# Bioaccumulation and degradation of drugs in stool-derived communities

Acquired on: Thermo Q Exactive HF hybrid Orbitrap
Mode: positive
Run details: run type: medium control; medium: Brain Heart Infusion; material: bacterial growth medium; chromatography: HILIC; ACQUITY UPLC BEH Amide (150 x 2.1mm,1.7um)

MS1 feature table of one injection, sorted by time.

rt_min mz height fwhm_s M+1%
0.60 229.1070 2.7e5 3 -
0.60 234.1125 2.7e5 12 -
0.60 175.0964 2.7e5 4 -
0.60 112.0567 2.6e5 3 -
0.60 225.0755 2.5e5 3 -
0.60 242.1387 2.5e5 3 -
0.60 100.9326 2.3e5 4 -
0.61 268.1390 2.5e6 3 -
0.61 169.0971 1.0e6 3 -
0.61 251.1125 8.9e5 3 -
0.61 421.9478 6.9e5 3 -
0.61 101.0600 6.1e5 12 -
0.61 143.1067 5.5e5 4 -
0.61 268.0266 5.1e5 4 -
0.61 76.0762 4.6e5 4 -
0.61 537.5354 4.1e5 6 -
0.61 196.1642 2.3e5 5 -
0.62 194.0813 1.8e6 6 -
0.62 197.1730 1.7e6 36 -
0.62 239.1389 1.6e6 9 -
0.62 187.1441 1.4e6 2 -
0.62 295.1387 1.1e6 3 -
0.62 217.1258 7.7e5 2 -
0.62 202.0709 5.6e5 4 -
0.62 145.0495 4.8e5 2 -
0.62 229.1183 4.0e5 6 -
0.62 284.0216 3.9e5 3 -
0.62 225.1121 3.6e5 3 -
0.62 242.1024 2.9e5 8 -
0.62 202.9960 2.9e5 9 -
0.62 246.1337 2.8e5 11 -
0.62 179.0816 2.7e5 16 -
0.62 342.2124 2.5e5 4 -
0.62 170.9850 2.4e5 3 -
0.62 237.1332 1.9e5 2 -
0.62 261.1234 9.7e5 2 -
0.62 186.0761 8.2e5 3 -
0.62 185.0808 6.8e5 4 -
0.62 231.0864 6.7e5 2 -
0.62 248.1128 6.4e5 2 -
0.62 156.0656 6.4e5 2 -
0.62 213.0759 5.8e5 2 -
0.62 371.9834 4.0e5 4 -
0.62 193.0972 3.1e5 7 -
0.62 174.0761 3.1e5 2 -
0.62 135.1168 2.3e5 2 -
0.63 356.1915 1.6e6 4 21
0.63 476.3066 1.4e6 2 -
0.63 153.0546 6.5e5 5 -
0.63 293.1132 5.6e5 2 -
0.63 235.1363 4.5e5 3 -
0.63 285.1808 4.4e5 8 -
0.63 219.1227 3.7e5 4 -
0.63 204.0689 3.4e5 4 -
0.63 237.1234 3.1e5 4 -
0.63 365.2326 2.4e5 2 -
0.63 255.1342 2.4e5 4 -
0.63 400.2177 2.4e5 4 -
0.63 277.1281 2.4e5 3 -
0.63 278.1025 2.3e5 9 -
0.63 328.0113 2.2e5 3 -
0.63 167.1008 2.0e5 2 -
0.63 538.5387 1.8e5 6 -
0.64 93.0451 2.5e6 3 -
0.64 294.0641 2.0e6 5 -
0.64 214.1074 1.9e6 4 15
0.64 225.0613 1.3e6 4 -
0.64 201.0758 1.3e6 2 -
0.64 218.1023 1.2e6 4 -
0.64 241.9986 9.0e5 3 -
0.64 140.0473 8.6e5 3 -
0.64 199.1442 8.4e5 3 -
0.64 279.1441 8.4e5 3 -
0.64 221.0920 8.4e5 2 -
0.64 384.2230 5.1e5 3 -
0.64 323.1699 4.2e5 2 -
0.64 340.1968 4.2e5 4 -
0.64 680.4797 3.6e5 8 -
0.64 243.9966 3.4e5 3 -
0.64 287.0477 3.3e5 4 -
0.64 426.4307 3.3e5 2 -
0.64 308.0215 2.8e5 2 -
0.64 413.0101 2.8e5 3 -
0.64 95.0859 2.5e5 13 -
0.64 229.1005 2.4e5 2 -
0.64 139.9987 2.2e5 7 -
0.64 251.1029 2.2e5 2 -
0.64 100.0944 1.9e5 2 -
0.64 169.1223 1.9e5 11 -
0.64 236.1280 1.8e5 3 -
0.64 152.0706 1.7e6 4 -
0.64 211.1078 1.1e6 8 -
0.64 192.0654 7.6e5 6 -
0.64 520.3330 6.8e5 2 -
0.64 314.1709 5.9e5 2 -
0.64 349.0481 5.6e5 4 -
0.64 122.0368 4.8e5 3 -
0.64 365.9841 4.5e5 2 -
0.64 342.2640 4.1e5 2 -
0.64 291.0952 3.8e5 2 -
0.64 197.0009 3.8e5 4 -
0.64 99.0141 3.3e5 12 -
0.64 255.0428 3.2e5 3 -
0.64 115.0949 3.1e5 8 -
0.64 199.0007 3.0e5 4 -
0.64 209.1285 2.8e5 3 -
0.64 288.0535 2.2e5 3 -
0.64 180.0854 2.1e5 2 -
0.64 143.0897 2.0e5 3 -
0.65 207.1236 1.0e6 7 -
0.65 224.1493 8.1e5 3 -
0.65 155.0563 4.5e5 3 -
0.65 256.1181 3.2e5 8 -
0.65 209.0809 2.5e5 4 -
0.65 100.0575 1.8e5 2 -
0.66 172.0968 1.4e6 8 -
0.66 157.0860 9.2e5 3 -
0.66 564.3590 3.8e5 2 -
0.66 136.0394 3.4e5 2 -
0.66 192.0849 3.1e5 6 -
0.66 356.2797 2.9e5 2 -
0.66 206.1388 2.8e5 2 -
0.66 171.1128 2.8e5 7 -
0.66 209.1172 2.7e5 8 -
0.66 208.1082 2.3e5 8 -
0.66 407.0108 1.7e5 2 -
0.66 154.0863 2.1e6 5 9
0.66 197.0921 1.8e6 4 -
0.66 87.0445 1.2e6 4 -
0.66 242.0111 9.8e5 2 -
0.66 194.1177 6.1e5 3 -
0.66 352.0338 4.5e5 2 -
0.66 252.0172 4.4e5 4 -
0.66 278.0329 4.3e5 4 -
0.66 234.0067 2.7e5 3 -
0.66 191.1278 2.3e5 7 -
0.67 151.0615 1.2e6 2 -
0.67 299.9126 8.4e5 6 -
0.67 177.0659 6.3e5 3 -
0.67 180.0655 5.6e5 3 -
0.67 154.0499 5.5e5 4 -
0.67 223.0966 2.9e5 13 -
0.67 137.0599 2.0e5 6 -
0.67 173.1172 2.0e5 2 -
0.68 125.1075 2.0e6 3 -
0.68 168.0656 1.8e6 4 10
0.68 62.0606 1.7e6 3 -
0.68 143.1179 1.4e6 3 -
0.68 198.0761 1.3e6 3 -
0.68 203.9712 9.0e5 5 -
0.68 137.0632 7.8e5 3 -
0.68 183.1129 7.6e5 4 -
0.68 123.0476 5.1e5 4 -
0.68 243.1816 5.0e5 2 -
0.68 370.9633 2.8e5 3 -
0.68 280.1182 2.6e5 13 -
0.68 301.9131 1.8e5 5 -
0.68 186.1258 8.1e5 2 -
0.68 122.0715 5.5e5 2 -
0.68 291.0062 4.9e5 4 -
0.68 252.1442 4.4e5 3 -
0.68 316.9029 4.2e5 4 -
0.68 340.9375 3.2e5 4 -
0.68 214.0533 3.0e5 4 -
0.69 296.1353 2.5e6 2 -
0.69 241.0019 2.1e6 5 -
0.69 127.0391 1.7e6 6 -
0.69 167.0737 1.2e6 2 -
0.69 300.2169 1.1e6 2 -
0.69 96.0447 1.1e6 5 -
0.69 158.9489 9.8e5 5 -
0.69 197.9801 8.6e5 5 -
0.69 234.0761 7.0e5 6 -
0.69 203.0914 7.0e5 2 -
0.69 143.0703 6.4e5 2 -
0.69 192.1018 6.4e5 3 -
0.69 263.0115 6.3e5 7 -
0.69 384.3473 6.2e5 16 -
0.69 183.1017 5.5e5 6 -
0.69 262.1076 4.5e5 9 -
0.69 125.0599 4.5e5 3 -
0.69 176.9593 4.2e5 5 -
0.69 217.9860 4.0e5 5 -
0.69 404.1917 4.0e5 4 -
0.69 198.9785 3.7e5 5 -
0.69 120.0558 3.2e5 17 -
0.69 323.1535 3.1e5 2 -
0.69 381.9639 2.9e5 4 -
0.69 316.1391 2.5e5 3 -
0.69 248.0919 2.3e5 7 -
0.69 292.2118 2.3e5 5 -
0.69 251.1304 2.1e5 2 -
0.69 322.1860 2.1e5 4 -
0.69 226.0712 2.1e5 3 -
0.69 244.9978 2.0e5 3 -
0.69 242.1751 1.7e5 3 -
0.69 195.1572 1.7e5 3 -
0.70 227.1390 1.8e6 4 -
0.70 135.0475 1.5e6 4 -
0.70 167.0816 1.2e6 4 -
